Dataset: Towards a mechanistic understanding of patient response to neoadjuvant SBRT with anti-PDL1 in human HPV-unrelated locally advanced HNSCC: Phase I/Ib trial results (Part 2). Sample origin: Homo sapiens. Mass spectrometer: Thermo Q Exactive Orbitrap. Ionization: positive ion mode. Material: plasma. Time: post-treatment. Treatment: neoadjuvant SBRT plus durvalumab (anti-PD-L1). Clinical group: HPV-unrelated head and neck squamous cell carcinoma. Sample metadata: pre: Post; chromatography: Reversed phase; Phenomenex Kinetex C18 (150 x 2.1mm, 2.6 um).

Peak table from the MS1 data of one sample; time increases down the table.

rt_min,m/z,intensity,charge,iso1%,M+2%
1.87,267.120,1.6e5,-,-,-
1.87,339.162,1.4e5,-,-,-
1.87,145.122,1.0e5,-,-,-
1.87,283.037,8.1e4,-,-,-
1.87,291.195,7.9e4,-,-,-
1.87,235.132,5.4e4,-,-,-
1.88,378.212,5.2e5,-,-,-
1.88,209.117,3.3e5,-,-,-
1.88,186.149,3.2e5,-,-,-
1.88,328.248,2.6e5,-,-,-
1.88,520.339,2.5e5,-,-,-
1.88,153.138,2.2e5,-,-,-
1.88,74.096,2.2e5,-,-,-
1.88,507.232,1.9e5,-,-,-
1.88,105.042,1.7e5,-,-,-
1.88,345.227,1.5e5,-,-,-
1.88,430.100,1.4e5,-,-,-
1.88,184.133,1.1e5,-,-,-
1.88,88.112,1.1e5,-,-,-
1.88,367.209,1.0e5,-,-,-
1.88,140.996,9.9e4,-,-,-
1.88,135.117,9.9e4,-,-,-
1.88,228.159,9.1e4,-,-,-
1.88,133.033,8.3e4,-,-,-
1.88,150.996,7.1e4,-,-,-
1.88,195.020,6.8e4,-,-,-
1.88,98.079,6.7e4,-,-,-
1.88,103.086,6.3e4,-,-,-
1.88,194.154,6.1e4,-,-,-
1.88,155.993,6.0e4,-,-,-
1.88,237.020,5.8e4,-,-,-
1.88,140.011,5.3e5,-,-,-
1.88,223.988,5.3e5,-,-,-
1.88,208.073,4.9e5,-,-,-
1.88,183.010,4.8e5,-,-,-
1.88,215.983,4.3e5,-,-,-
1.88,226.012,3.9e5,-,-,-
1.88,227.010,3.6e5,-,-,-
1.88,175.954,3.2e5,-,-,-
1.88,217.979,3.1e5,-,-,-
1.88,207.017,2.9e5,-,-,-
1.88,174.957,2.6e5,-,-,-
1.88,340.248,2.4e5,-,-,-
1.88,132.035,2.3e5,-,-,-
1.88,218.978,2.3e5,-,-,-
1.88,200.012,2.1e5,-,-,-
1.88,172.956,1.7e5,-,-,-
1.88,228.007,1.7e5,-,-,-
1.88,303.180,1.7e5,-,-,-
1.88,327.216,1.6e5,-,-,-
1.88,95.060,1.5e5,-,-,-
1.88,176.070,1.4e5,-,-,-
1.88,176.952,1.4e5,-,-,-
1.88,152.995,1.3e5,-,-,-
1.88,309.227,1.2e5,-,-,-
1.88,209.013,1.2e5,-,-,-
1.88,301.164,1.1e5,-,-,-
1.88,182.022,1.0e5,-,-,-
1.88,380.255,1.0e5,-,-,-
1.88,239.127,8.6e4,-,-,-
1.88,219.976,7.9e4,-,-,-
1.88,157.122,7.4e4,-,-,-
1.88,113.071,7.4e4,-,-,-
1.88,188.978,7.1e4,-,-,-
1.88,309.205,6.8e4,-,-,-
1.88,141.989,6.4e4,-,-,-
1.88,224.988,6.1e4,-,-,-
1.88,349.007,5.4e4,-,-,-
1.88,112.967,5.4e4,-,-,-
1.88,235.169,5.3e4,-,-,-
1.89,112.519,3.0e5,-,-,-
1.89,269.135,2.1e5,-,-,-
1.89,207.101,1.6e5,-,-,-
1.89,182.018,8.3e4,-,-,-
1.89,482.323,8.0e4,-,-,-
1.89,400.764,7.4e4,-,-,-
1.89,130.533,3.6e4,-,-,-
1.89,247.154,1.4e5,-,-,-
1.89,133.530,1.3e5,-,-,-
1.89,456.331,1.2e5,-,-,-
1.89,330.263,1.2e5,-,-,-
1.89,269.099,9.6e4,-,-,-
1.89,178.949,5.0e4,-,-,-
1.90,153.993,2.9e5,-,-,-
1.90,107.070,1.9e5,-,-,-
1.90,213.983,1.2e5,-,-,-
1.90,366.264,1.0e5,-,-,-
1.90,318.657,8.6e4,2,49,-
1.90,136.062,6.6e4,-,-,-
1.90,478.326,5.4e4,-,-,-
1.90,108.067,4.3e4,-,-,-
1.90,70.492,3.6e4,-,-,-
1.91,101.071,4.7e5,-,-,-
1.91,344.212,4.3e5,-,-,-
1.91,301.284,3.7e5,-,-,-
1.91,297.146,3.6e5,-,-,-
1.91,313.161,3.2e5,-,-,-
1.91,701.558,3.0e5,-,-,-
1.91,290.268,3.0e5,-,-,-
1.91,264.268,2.9e5,-,-,-
1.91,302.214,2.6e5,-,-,-
1.91,317.659,2.3e5,2,54,-
1.91,447.115,2.2e5,-,-,-
1.91,208.015,2.1e5,-,-,-
1.91,184.073,2.1e5,-,-,-
1.91,308.206,2.0e5,-,-,-
1.91,429.151,1.8e5,-,-,-
1.91,448.113,1.8e5,-,-,-
1.91,296.146,1.6e5,-,-,-
1.91,89.059,1.3e5,-,-,-
1.91,115.087,1.2e5,-,-,-
1.91,139.112,1.2e5,-,-,-
1.91,322.185,1.2e5,-,-,-
1.91,386.289,1.1e5,-,-,-
1.91,401.263,1.1e5,-,-,-
1.91,768.588,1.0e5,-,-,-
1.91,401.762,1.0e5,-,-,-
1.91,244.575,8.7e4,-,-,-
1.91,589.233,7.9e4,-,-,-
1.91,165.983,7.8e4,-,-,-
1.91,161.096,7.7e4,-,-,-
1.91,306.151,7.1e4,-,-,-
1.91,546.354,6.9e4,-,-,-
1.91,813.683,6.7e4,-,-,-
1.91,407.748,6.7e4,-,-,-
1.91,757.556,6.5e4,-,-,-
1.91,834.599,6.4e4,-,-,-
1.91,194.081,6.0e4,-,-,-
1.91,247.166,5.2e4,-,-,-
1.91,89.068,5.2e4,-,-,-
1.91,85.078,4.0e4,-,-,-
1.91,191.106,3.7e5,-,-,-
1.91,363.217,2.1e5,-,-,-
1.91,285.289,8.4e4,-,-,-
1.92,183.078,2.2e5,-,-,-
1.92,415.104,1.2e5,-,-,-
1.92,82.998,4.2e4,-,-,-
1.92,69.070,1.2e5,-,-,-
1.92,367.193,1.2e5,-,-,-
1.92,272.258,8.6e4,-,-,-
1.93,743.345,5.3e5,1,28,-
1.93,738.389,2.6e5,1,49,-
1.93,878.498,2.0e5,1,57,-
1.93,419.099,1.9e5,-,-,-
1.93,856.517,1.8e5,1,54,-
1.93,399.141,1.6e5,-,-,-
1.93,729.590,1.2e5,1,52,-
1.93,778.282,1.1e5,-,-,-
1.93,458.131,1.1e5,-,-,-
1.93,410.102,1.0e5,-,-,-
1.93,405.149,7.3e4,-,-,-
1.93,422.099,7.2e4,-,-,-
1.93,325.164,6.8e4,-,-,-
1.93,453.082,5.2e4,-,-,-
1.93,344.279,4.2e5,-,-,-
1.93,291.179,4.0e5,-,-,-
1.93,436.072,3.8e5,-,-,-
1.93,200.164,3.0e5,-,-,-
1.93,368.279,2.9e5,1,27,-
1.93,453.098,2.7e5,-,-,-
1.93,705.581,2.2e5,-,-,-
1.93,142.123,2.1e5,-,-,-
1.93,129.127,1.8e5,-,-,-
1.93,356.279,1.5e5,-,-,-
1.93,223.132,1.2e5,-,-,-
1.93,267.135,1.0e5,-,-,-
1.93,454.079,9.6e4,-,-,-
1.93,225.159,5.8e4,-,-,-
1.93,298.647,4.8e4,-,-,-
1.93,717.590,4.7e4,-,-,-
1.93,785.650,4.6e4,-,-,-
1.94,512.333,5.3e5,1,25,-
1.94,226.180,3.8e5,-,-,-
1.94,244.190,2.7e5,-,-,-
1.94,122.096,2.0e5,-,-,-
1.94,381.166,1.9e5,-,-,-
1.94,186.131,1.7e5,-,-,-
1.94,160.996,1.4e5,-,-,-
1.94,466.315,1.3e5,-,-,-
1.94,255.206,1.3e5,-,-,-
1.94,398.193,7.8e4,-,-,-
1.94,347.206,7.3e4,-,-,-
1.94,137.096,6.1e4,-,-,-
1.94,466.263,4.9e4,-,-,-
1.94,100.510,4.2e4,-,-,-
1.94,114.516,3.0e4,-,-,-
1.94,398.274,2.8e4,-,-,-
1.94,147.977,5.4e5,-,-,-
1.94,121.966,1.5e5,-,-,-
1.94,359.253,1.4e5,-,-,-
1.94,756.553,1.3e5,-,-,-
1.94,408.247,1.1e5,-,-,-
1.94,437.175,1.0e5,-,-,-
1.94,290.139,9.7e4,-,-,-
1.94,214.252,7.6e4,-,-,-
1.94,362.217,6.1e4,-,-,-
1.94,794.604,5.9e4,-,-,-
1.94,211.132,5.5e4,-,-,-
1.94,182.022,3.7e4,-,-,-
1.95,536.269,5.4e5,1,30,-
